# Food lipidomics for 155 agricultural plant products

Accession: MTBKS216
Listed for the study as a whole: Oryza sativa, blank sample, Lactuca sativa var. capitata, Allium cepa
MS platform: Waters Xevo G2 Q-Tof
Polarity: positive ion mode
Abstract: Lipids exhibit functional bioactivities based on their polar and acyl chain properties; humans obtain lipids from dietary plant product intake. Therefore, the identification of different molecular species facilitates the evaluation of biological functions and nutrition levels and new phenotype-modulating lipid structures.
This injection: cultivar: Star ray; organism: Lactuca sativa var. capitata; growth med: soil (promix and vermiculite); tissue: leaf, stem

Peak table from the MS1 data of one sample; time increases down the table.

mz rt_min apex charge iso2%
727.654 8.53 3.2e2 - -
409.386 8.53 1.3e3 - -
852.774 8.53 7.2e2 - -
645.655 8.53 6.6e2 - -
924.796 8.53 6.2e2 - -
879.727 8.53 4.2e2 - -
410.387 8.54 8.4e2 - -
190.960 8.54 6.0e2 - -
129.103 8.54 5.4e2 - -
853.754 8.54 3.1e2 - -
915.812 8.54 1.3e3 - -
545.509 8.54 5.8e2 - -
619.629 8.55 4.2e2 - -
944.820 8.55 3.2e2 - -
633.642 8.55 1.2e3 - -
808.538 8.55 5.9e2 - -
885.556 8.55 5.6e2 - -
615.595 8.55 5.5e2 - -
658.653 8.55 4.6e2 - -
994.882 8.55 4.0e2 - -
673.477 8.55 3.0e2 - -
829.709 8.55 9.8e2 - -
712.490 8.55 9.6e2 - -
873.587 8.55 4.7e2 - -
338.335 8.55 4.0e2 - -
188.959 8.56 1.0e3 - -
784.550 8.56 5.4e2 - -
892.520 8.56 5.4e2 - -
727.680 8.56 4.8e2 - -
869.674 8.56 4.0e2 - -
692.520 8.56 3.9e2 - -
950.816 8.56 3.7e2 - -
824.786 8.56 3.3e2 - -
616.619 8.56 3.2e2 - -
756.563 8.56 3.2e2 - -
645.644 8.56 3.1e2 - -
877.785 8.56 8.9e2 - -
705.624 8.56 6.4e2 - -
918.808 8.56 6.3e2 - -
669.621 8.56 5.1e2 - -
662.685 8.56 4.1e2 - -
575.510 8.56 3.7e2 - -
704.633 8.57 8.3e2 - -
636.677 8.57 5.1e2 - -
960.823 8.57 4.9e2 - -
688.486 8.57 6.2e2 - -
615.605 8.57 5.4e2 - -
673.588 8.57 3.7e2 - -
170.129 8.58 1.0e3 - -
894.539 8.58 7.1e2 - -
716.519 8.58 4.8e2 - -
941.830 8.58 4.3e2 - -
873.570 8.58 4.2e2 - -
852.789 8.58 3.8e2 - -
188.964 8.58 6.7e2 - -
695.466 8.58 5.7e2 - -
691.498 8.58 5.4e2 - -
782.576 8.58 5.4e2 - -
727.665 8.58 4.8e2 - -
877.806 8.58 4.7e2 - -
918.772 8.58 4.6e2 - -
942.850 8.59 5.1e2 - -
241.195 8.59 3.8e2 - -
756.530 8.59 3.4e2 - -
736.731 8.59 3.4e2 - -
837.771 8.59 8.9e2 - -
1036.906 8.59 4.4e2 - -
824.775 8.59 3.9e2 - -
924.796 8.59 3.9e2 - -
834.691 8.59 6.6e2 - -
903.802 8.59 3.5e2 - -
869.684 8.59 3.4e2 - -
863.773 8.59 3.2e2 - -
890.783 8.60 1.1e3 1 -
829.701 8.60 8.4e2 - -
888.791 8.60 3.4e2 - -
735.721 8.60 7.0e2 - -
876.814 8.60 5.1e2 - -
632.625 8.61 9.2e2 - -
893.546 8.61 9.1e2 1 -
836.771 8.61 8.9e2 - -
996.867 8.61 8.4e2 1 -
780.541 8.61 4.7e2 - -
716.503 8.61 3.9e2 - -
712.492 8.61 1.2e3 - -
1035.886 8.61 7.2e2 1 105
410.385 8.61 6.0e2 - -
169.135 8.61 5.8e2 - -
888.772 8.61 5.5e2 - -
207.156 8.61 5.3e2 - -
149.024 8.62 8.8e2 - -
687.628 8.62 5.1e2 - -
907.514 8.62 5.0e2 - -
891.805 8.62 4.9e2 - -
620.627 8.62 4.5e2 - -
538.441 8.62 4.0e2 - -
870.683 8.62 3.7e2 - -
837.781 8.62 6.8e2 - -
673.593 8.62 6.3e2 - -
862.778 8.62 5.9e2 - -
183.150 8.62 3.9e2 - -
902.796 8.63 1.1e3 - -
715.501 8.63 7.4e2 - -
959.828 8.63 4.2e2 - -
147.932 8.63 8.8e2 - -
1036.910 8.63 5.2e2 1 -
824.789 8.63 5.0e2 - -
241.205 8.63 3.2e2 - -
872.576 8.63 1.4e3 1 -
395.368 8.63 1.1e3 - -
783.569 8.63 6.4e2 - -
906.763 8.63 4.5e2 - -
535.431 8.63 4.2e2 - -
905.764 8.64 3.9e2 - -
575.501 8.64 3.8e2 - -
943.840 8.64 6.3e2 - -
756.551 8.64 5.2e2 1 -
842.758 8.64 5.0e2 - -
691.506 8.64 5.0e2 - -
695.457 8.64 4.0e2 - -
697.455 8.65 6.3e2 - -
850.770 8.65 5.0e2 - -
171.147 8.65 4.5e2 - -
279.162 8.65 4.3e2 - -
714.507 8.65 1.2e3 - -
695.442 8.65 5.6e2 - -
782.551 8.65 4.5e2 - -
425.807 8.65 3.3e2 - -
1035.905 8.65 3.2e2 - -
902.807 8.66 1.5e3 - -
942.838 8.66 1.2e3 - -
830.699 8.66 6.5e2 - -
712.688 8.66 5.1e2 - -
894.548 8.66 4.2e2 - -
762.750 8.66 3.6e2 - -
190.958 8.66 9.8e2 - -
697.475 8.66 4.7e2 - -
717.443 8.66 3.1e2 - -
829.694 8.67 4.8e2 - -
781.545 8.67 4.4e2 - -
760.594 8.67 3.2e2 - -
691.621 8.67 1.3e3 - -
927.830 8.67 9.2e2 - -
395.364 8.67 7.6e2 - -
862.794 8.67 5.4e2 - -
780.542 8.67 4.6e2 - -
207.159 8.67 3.1e2 - -
706.650 8.67 3.0e2 - -
995.842 8.68 3.2e2 - -
147.934 8.68 8.9e2 - -
759.576 8.68 5.2e2 - -
903.810 8.68 4.2e2 - -
830.718 8.68 3.7e2 - -
167.032 8.69 4.5e2 - -
198.163 8.69 3.0e2 - -
688.492 8.69 6.6e2 - -
716.520 8.69 3.8e2 - -
762.769 8.70 1.5e3 - -
863.787 8.70 7.7e2 - -
928.828 8.70 7.5e2 - -
758.572 8.70 7.0e2 - -
927.796 8.70 5.6e2 - -
719.722 8.70 6.9e2 1 -
907.521 8.70 3.7e2 - -
710.742 8.71 9.7e2 - -
713.496 8.71 5.8e2 - -
836.760 8.71 3.3e2 1 -
736.748 8.71 7.7e2 - -
894.548 8.71 5.5e2 - -
875.767 8.71 3.6e2 - -
876.788 8.71 3.0e2 - -
824.752 8.71 1.1e3 - -
746.748 8.71 6.0e2 - -
612.660 8.71 3.8e2 - -
149.932 8.72 1.4e3 - -
1020.881 8.72 5.7e2 - -
715.507 8.72 5.3e2 - -
582.615 8.72 3.7e2 - -
704.636 8.72 8.0e2 1 -
695.464 8.72 7.1e2 1 -
801.738 8.72 6.9e2 - -
711.752 8.72 4.9e2 - -
964.855 8.72 4.3e2 - -
950.821 8.72 4.2e2 - -
756.549 8.72 3.7e2 - -
718.537 8.72 3.3e2 - -
673.484 8.72 3.2e2 - -
710.732 8.73 1.4e3 - -
1247.232 8.73 1.1e3 1 -
719.735 8.73 7.2e2 - -
675.703 8.73 4.7e2 - -
575.508 8.73 4.6e2 - -
1248.253 8.73 1.3e3 - -
710.757 8.73 5.8e2 - -
608.639 8.73 4.1e2 - -
322.267 8.73 3.6e2 - -
825.790 8.74 8.8e2 - -
784.550 8.74 6.5e2 - -
736.764 8.74 5.8e2 - -
951.842 8.74 4.8e2 - -
705.647 8.74 3.9e2 - -
593.624 8.75 1.5e3 1 -
170.130 8.75 7.2e2 - -
688.479 8.76 5.4e2 - -
654.621 8.77 1.1e3 1 -
995.875 8.77 7.3e2 - -
695.473 8.77 5.0e2 - -
183.153 8.77 4.1e2 - -
842.584 8.77 3.3e2 - -
893.533 8.77 5.6e2 - -
965.802 8.78 1.0e3 1 -
1291.204 8.78 7.3e2 - -
1292.230 8.78 5.9e2 - -
712.494 8.78 8.1e2 - -
188.958 8.78 7.7e2 - -
996.868 8.78 5.7e2 - -
477.458 8.78 5.5e2 - -
851.793 8.79 8.9e2 - -
784.558 8.79 6.7e2 - -
477.445 8.79 6.4e2 - -
839.578 8.79 6.4e2 1 -
169.132 8.79 6.1e2 - -
170.133 8.79 7.4e2 - -
1276.194 8.79 4.0e2 - -
169.138 8.79 3.8e2 - -
715.528 8.79 3.7e2 - -
926.820 8.80 1.5e3 1 -
678.620 8.80 1.3e3 - -
964.812 8.80 1.2e3 - -
872.583 8.80 1.1e3 - -
494.471 8.80 9.3e2 - -
383.367 8.80 8.6e2 - -
850.756 8.80 6.0e2 - -
688.493 8.80 4.2e2 - -
1292.208 8.80 6.6e2 - -
149.027 8.80 5.7e2 - -
967.858 8.80 3.9e2 - -
995.848 8.81 8.9e2 - -
147.933 8.81 8.3e2 - -
792.756 8.81 5.9e2 1 -
1274.200 8.81 5.7e2 - -
1063.926 8.81 7.4e2 - -
891.825 8.81 5.5e2 - -
183.147 8.81 5.3e2 - -
966.817 8.81 4.8e2 - -
866.809 8.81 9.0e2 - -
1065.924 8.81 7.2e2 - -
678.615 8.82 1.3e3 1 -
952.828 8.82 1.2e3 - -
679.628 8.82 6.9e2 - -
894.803 8.82 5.7e2 - -
715.495 8.83 7.4e2 1 -
129.101 8.83 4.9e2 - -
785.551 8.83 4.4e2 - -
824.765 8.83 4.1e2 - -
171.155 8.83 3.5e2 - -
1111.764 8.83 3.4e2 - -
425.804 8.83 6.8e2 - -
392.283 8.83 6.5e2 - -
696.469 8.83 3.4e2 - -
749.619 8.84 1.4e3 - -
1063.909 8.84 1.1e3 1 -
776.714 8.84 5.3e2 - -
966.833 8.84 3.0e2 - -
953.850 8.84 4.2e2 - -
712.485 8.85 8.5e2 1 -
704.628 8.85 6.9e2 - -
395.374 8.85 6.2e2 - -
691.617 8.85 4.6e2 - -
537.444 8.85 8.8e2 - -
1004.863 8.85 5.9e2 1 -
673.479 8.85 5.2e2 - -
893.797 8.85 8.8e2 - -
750.612 8.85 7.4e2 - -
1063.938 8.85 5.1e2 - -
691.505 8.85 4.7e2 - -
1006.847 8.85 4.0e2 - -
171.150 8.85 3.0e2 - -
893.539 8.86 1.3e3 1 -
872.585 8.86 1.1e3 - -
147.930 8.86 8.0e2 - -
241.205 8.86 7.7e2 - -
879.608 8.86 6.4e2 - -
149.023 8.86 6.1e2 - -
695.462 8.86 5.6e2 - -
795.693 8.86 4.6e2 - -
759.577 8.86 3.8e2 - -
750.626 8.86 3.6e2 - -
752.741 8.86 3.3e2 - -
661.676 8.86 3.0e2 - -
872.548 8.87 4.7e2 - -
690.624 8.87 9.4e2 - -
139.125 8.87 3.0e2 - -
660.662 8.88 6.7e2 - -
562.539 8.88 4.8e2 1 -
713.512 8.88 3.1e2 - -
704.637 8.88 9.6e2 - -
792.743 8.88 9.3e2 - -
751.731 8.88 7.6e2 - -
170.127 8.88 6.3e2 - -
759.589 8.88 3.2e2 - -
392.298 8.88 3.1e2 - -
149.030 8.88 3.0e2 - -
690.612 8.89 9.9e2 1 -
839.781 8.89 6.5e2 - -
425.796 8.89 6.0e2 - -
695.452 8.89 3.8e2 - -
836.722 8.89 3.7e2 - -
693.626 8.89 3.2e2 - -
881.607 8.89 3.7e2 1 -
1025.909 8.89 8.2e2 - -
832.787 8.89 6.1e2 - -
780.543 8.89 3.3e2 - -
758.577 8.90 7.8e2 - -
1063.913 8.90 6.6e2 - -
617.622 8.90 6.5e2 - -
661.666 8.90 3.6e2 - -
712.495 8.90 7.9e2 - -
697.482 8.90 4.5e2 - -
170.131 8.91 8.9e2 - -
829.725 8.91 3.1e2 - -
756.547 8.91 4.6e2 - -
815.771 8.91 4.5e2 - -
425.793 8.91 3.3e2 - -
838.788 8.92 6.0e2 - -
893.553 8.92 5.8e2 - -
715.493 8.92 5.4e2 - -
891.051 8.92 5.2e2 - -
705.642 8.92 4.4e2 - -
170.129 8.92 1.1e3 - -
149.925 8.92 5.3e2 - -
241.197 8.92 4.2e2 - -
814.761 8.93 3.3e2 - -
836.813 8.93 3.1e2 - -
904.826 8.93 3.0e2 - -
147.933 8.93 1.0e3 - -
782.564 8.93 6.4e2 - -
792.772 8.93 3.5e2 - -
902.821 8.93 1.0e3 - -
714.514 8.93 9.2e2 - -
149.027 8.93 7.0e2 - -
917.848 8.93 4.1e2 - -
784.557 8.93 4.0e2 - -
783.589 8.93 4.0e2 - -
241.207 8.93 3.0e2 - -
889.545 8.94 1.0e3 - -
676.608 8.94 4.3e2 - -
705.628 8.94 3.9e2 - -
758.565 8.95 7.9e2 - -
889.557 8.95 6.5e2 - -
829.698 8.95 4.1e2 - -
392.296 8.95 3.7e2 - -
810.798 8.95 1.0e3 1 -
784.541 8.95 3.8e2 - -
810.780 8.96 1.3e3 - -
903.825 8.96 1.1e3 - -
808.548 8.96 4.0e2 - -
714.500 8.96 1.4e3 - -
190.958 8.96 1.0e3 - -
279.160 8.96 5.7e2 - -
563.543 8.96 3.5e2 - -
780.559 8.96 3.5e2 - -
890.045 8.97 1.3e3 - -
536.450 8.97 8.2e2 - -
918.810 8.97 5.1e2 - -
720.661 8.97 3.9e2 - -
575.514 8.97 3.7e2 - -
879.814 8.97 3.5e2 - -
675.601 8.97 8.8e2 - -
706.653 8.97 3.6e2 - -
1227.841 8.97 3.2e2 - -
818.771 8.98 5.7e2 - -
978.852 8.98 8.2e2 - -
952.825 8.98 7.1e2 - -
1019.877 8.98 4.7e2 - -
953.841 8.98 3.7e2 - -
547.520 8.99 1.3e3 - -
879.609 8.99 1.3e3 1 96
810.792 8.99 9.1e2 - -
691.506 8.99 5.8e2 - -
128.110 8.99 3.9e2 - -
802.774 8.99 3.7e2 - -
803.770 8.99 3.4e2 - -
241.199 8.99 3.3e2 - -
697.589 8.99 3.1e2 - -
279.166 8.99 3.0e2 - -
564.549 8.99 3.8e2 - -
167.036 8.99 3.8e2 - -
907.520 8.99 3.5e2 - -
793.741 8.99 3.2e2 - -
327.302 9.00 4.7e2 - -
994.866 9.00 3.1e2 - -
562.534 9.01 1.2e3 1 -
872.576 9.01 1.0e3 - -
811.773 9.01 3.2e2 - -
714.511 9.01 1.2e3 - -
802.765 9.01 6.3e2 - -
979.852 9.01 5.1e2 - -
834.812 9.01 5.0e2 - -
860.787 9.01 4.8e2 1 -
